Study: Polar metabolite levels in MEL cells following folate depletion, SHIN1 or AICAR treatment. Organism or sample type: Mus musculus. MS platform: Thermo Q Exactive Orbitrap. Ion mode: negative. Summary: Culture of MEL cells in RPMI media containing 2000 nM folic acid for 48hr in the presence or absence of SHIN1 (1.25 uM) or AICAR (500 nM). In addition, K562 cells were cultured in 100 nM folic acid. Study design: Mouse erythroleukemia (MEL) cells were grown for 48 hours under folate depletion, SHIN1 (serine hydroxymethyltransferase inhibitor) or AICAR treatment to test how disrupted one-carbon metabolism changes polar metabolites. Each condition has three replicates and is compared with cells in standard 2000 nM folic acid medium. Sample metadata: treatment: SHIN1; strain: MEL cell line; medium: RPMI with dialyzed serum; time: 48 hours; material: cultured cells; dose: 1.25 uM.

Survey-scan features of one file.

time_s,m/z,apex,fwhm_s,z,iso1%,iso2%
3,94.980,4.9e6,9,-,-,-
24,94.980,4.5e6,20,-,-,-
65,94.980,4.4e6,6,-,-,-
98,819.521,1.4e6,10,1,50,29
98,865.506,1.1e6,10,1,56,-
100,885.553,1.7e6,17,1,50,-
100,883.537,1.2e6,14,1,46,-
105,325.184,1.2e6,13,1,19,7
107,283.264,4.4e6,14,1,20,2
107,265.147,3.8e6,10,1,13,5
107,311.168,9.8e5,13,1,18,4
107,281.248,9.8e5,17,1,20,-
108,298.942,3.7e7,9,1,4,4
108,94.980,5.0e6,19,-,-,-
108,792.543,1.7e6,27,1,47,15
108,818.558,1.4e6,22,1,51,-
108,846.591,1.0e6,37,1,48,17
110,255.232,8.4e6,13,1,17,1
111,374.245,1.0e7,13,1,21,3
111,820.573,1.6e6,50,1,46,13
118,399.182,4.9e6,16,1,23,4
118,257.030,1.1e6,9,1,11,-
123,157.123,5.5e6,9,1,10,-
123,165.041,5.0e6,9,1,4,6
124,171.139,9.6e6,10,1,11,-
124,556.326,1.4e6,17,1,26,6
126,333.091,1.1e6,9,1,15,-
127,168.030,1.1e6,7,-,-,-
130,307.112,6.0e6,9,1,17,4
130,242.176,2.6e6,7,1,15,-
131,143.107,3.8e6,13,-,-,-
131,259.045,1.5e6,10,1,11,-
131,89.024,1.1e6,9,-,-,-
131,173.009,1.0e6,9,-,-,-
133,94.980,5.4e6,33,-,-,-
133,129.092,3.6e6,6,1,6,-
133,489.088,1.3e6,9,1,20,-
133,228.051,1.0e6,7,1,11,-
134,216.051,1.6e7,7,1,9,1
134,262.056,6.3e6,6,1,9,-
134,156.030,5.6e6,7,1,6,-
134,158.046,3.1e6,6,1,8,-
134,169.062,2.6e6,6,1,6,-
134,184.025,2.4e6,7,1,11,-
134,197.056,1.9e6,6,1,8,-
134,188.056,1.8e6,6,1,7,-
134,346.041,1.5e6,9,1,15,-
136,202.035,2.2e6,10,1,7,-
136,237.124,1.5e6,9,1,12,-
136,289.056,1.4e6,7,1,10,-
137,115.076,3.7e6,6,-,-,-
137,228.015,3.7e6,13,1,9,-
137,212.020,1.5e6,14,1,10,-
137,221.066,1.4e6,29,-,-,-
137,526.164,1.1e6,6,1,28,-
139,183.041,4.3e6,13,1,7,-
139,99.009,3.6e6,13,1,4,-
144,182.046,1.1e6,19,1,8,-
149,240.051,2.1e6,23,-,-,-
149,193.025,1.1e6,14,1,8,-
149,201.040,1.0e6,20,-,-,-
150,197.056,1.2e6,16,-,-,-
152,167.046,1.0e6,16,1,9,-
153,153.030,1.5e6,14,1,6,-
159,275.040,2.3e6,17,1,9,-
159,91.022,2.2e6,10,-,-,-
162,125.035,6.9e7,11,1,6,-
165,245.030,5.7e6,17,1,10,2
165,256.046,3.3e6,19,1,11,-
165,229.035,1.0e6,20,-,-,-
166,192.066,6.6e6,27,1,11,-
166,94.980,5.4e6,30,-,-,-
166,169.062,2.8e6,13,1,7,-
166,204.051,2.4e6,20,1,8,-
166,129.019,2.0e6,16,-,-,-
167,105.019,3.8e6,6,-,-,-
167,161.009,1.8e6,26,1,6,-
172,101.024,1.1e6,39,1,5,-
175,144.030,5.7e6,23,1,6,1
175,84.009,2.0e6,23,1,4,-
176,105.019,2.2e7,9,1,3,1
176,186.040,1.4e6,26,1,8,-
176,200.020,1.0e6,14,1,8,-
177,155.046,8.5e6,13,1,7,1
177,75.009,1.5e6,21,-,-,-
177,133.014,1.4e6,19,1,5,-
177,128.035,1.2e6,11,1,6,-
179,157.062,9.9e5,19,-,-,-
180,367.052,1.4e6,13,1,13,-
182,190.035,3.7e6,20,1,7,-
182,114.019,2.8e6,21,1,4,-
182,172.025,1.5e6,16,1,8,-
183,205.035,2.0e7,14,1,8,1
185,419.063,1.5e7,11,1,16,4
185,129.019,1.4e7,14,1,5,1
185,157.014,1.3e7,14,1,6,1
185,418.067,3.5e6,11,-,-,-
185,173.009,2.6e6,13,1,6,-
185,85.029,1.1e6,14,1,4,-
185,143.035,1.1e6,14,1,7,-
185,142.998,1.0e6,11,-,-,-
186,405.048,1.2e6,13,1,16,-
187,115.003,1.5e6,21,-,-,-
189,121.029,4.1e6,16,1,7,-
190,303.035,1.6e6,17,1,12,-
192,174.040,9.3e6,20,1,6,1
192,285.025,1.7e6,17,1,13,-
192,101.032,1.6e6,10,-,-,-
192,367.088,1.3e6,26,1,15,-
192,297.072,1.1e6,26,1,16,-
195,158.009,6.2e6,20,1,5,1
196,259.045,1.1e7,14,1,11,2
196,353.049,1.4e6,16,1,24,-
199,215.019,1.3e6,17,1,10,-
200,89.024,6.0e6,6,-,-,-
200,283.057,4.1e6,20,1,12,2
200,159.030,2.6e6,17,1,7,-
202,187.024,4.9e7,17,1,8,1
202,185.056,4.6e6,16,1,9,1
202,111.008,4.2e6,19,-,-,-
202,321.063,3.5e6,13,1,10,3
202,186.017,2.2e6,17,1,12,-
202,130.998,1.7e6,21,1,6,-
207,119.035,6.7e6,14,-,-,-
207,383.046,2.1e6,17,1,14,4
209,135.030,4.5e7,13,1,4,1
209,117.019,2.2e7,13,1,5,1
209,89.024,2.1e7,9,1,3,1
209,161.009,1.5e7,13,1,6,1
209,99.009,1.3e7,11,1,5,-
209,191.019,1.0e7,23,1,7,2
209,71.014,4.7e6,13,1,5,-
209,235.045,2.1e6,10,1,9,-
209,307.084,1.7e6,17,1,13,-
213,89.024,1.7e7,10,-,-,-
213,379.068,2.3e6,19,1,14,-
215,395.046,1.2e7,17,1,15,4
215,188.020,9.1e6,26,1,7,2
215,94.980,5.8e6,40,-,-,-
215,123.056,2.9e6,16,1,7,-
215,315.035,2.5e6,27,1,12,-
215,121.040,2.1e6,11,1,7,-
215,335.079,2.0e6,7,1,16,-
215,429.052,1.8e6,20,1,16,4
215,155.994,1.8e6,24,1,6,-
215,392.047,1.7e6,20,-,-,-
215,127.003,1.6e6,26,1,6,-
215,219.014,1.1e6,20,1,8,-
215,75.009,1.0e6,6,-,-,-
215,182.046,9.9e5,14,1,7,-
216,153.067,3.8e6,16,1,8,-
216,103.003,2.3e6,9,-,-,-
216,115.003,1.5e6,29,1,5,-
216,154.014,1.4e6,13,1,8,-
217,203.019,4.7e7,20,1,8,1
217,202.012,3.3e6,20,-,-,-
217,212.020,2.9e6,17,1,9,-
219,145.014,9.7e6,41,1,5,-
219,316.067,6.6e6,36,-,-,-
219,424.073,1.3e6,19,1,16,-
219,269.030,1.1e6,21,-,-,-
220,111.056,7.7e6,14,1,6,-
222,121.040,1.5e6,10,-,-,-
226,103.003,6.6e6,10,-,-,-
226,345.046,3.2e6,23,1,14,4
226,334.078,3.1e6,36,-,-,-
226,250.056,2.2e6,34,1,9,-
226,425.057,1.5e6,17,1,12,-
233,94.980,5.9e6,41,-,-,-
233,175.024,3.1e6,33,-,-,-
233,75.009,3.0e6,7,-,-,-
233,133.014,1.5e6,33,-,-,-
236,215.067,9.3e6,16,1,9,1
236,185.009,8.9e6,22,1,8,1
237,75.009,7.4e6,4,-,-,-
239,220.046,4.8e6,54,1,8,-
240,144.030,2.7e6,31,1,5,-
242,75.009,1.8e7,6,-,-,-
242,128.035,1.1e6,11,-,-,-
245,160.025,2.3e6,51,1,6,-
246,103.003,3.1e7,11,-,-,-
246,75.009,2.9e7,4,-,-,-
248,245.030,1.3e6,24,1,11,-
248,135.030,1.2e6,11,-,-,-
249,156.030,4.6e6,46,-,-,-
249,200.020,1.7e6,46,-,-,-
249,128.035,1.3e6,13,1,7,-
250,75.009,5.3e7,7,-,-,-
250,346.078,2.0e6,37,1,15,-
255,75.009,7.2e7,10,-,-,-
256,409.079,1.1e6,14,1,17,-
257,75.009,1.0e8,9,-,-,-
257,422.094,3.3e6,36,1,16,3
257,321.063,1.0e6,14,1,16,-
259,330.046,1.1e6,23,1,14,-
263,141.067,2.3e6,17,1,7,-
263,72.993,2.1e6,9,-,-,-
265,75.009,1.5e8,13,1,2,-
265,89.024,8.8e6,10,-,-,-
265,133.014,2.7e6,13,-,-,-
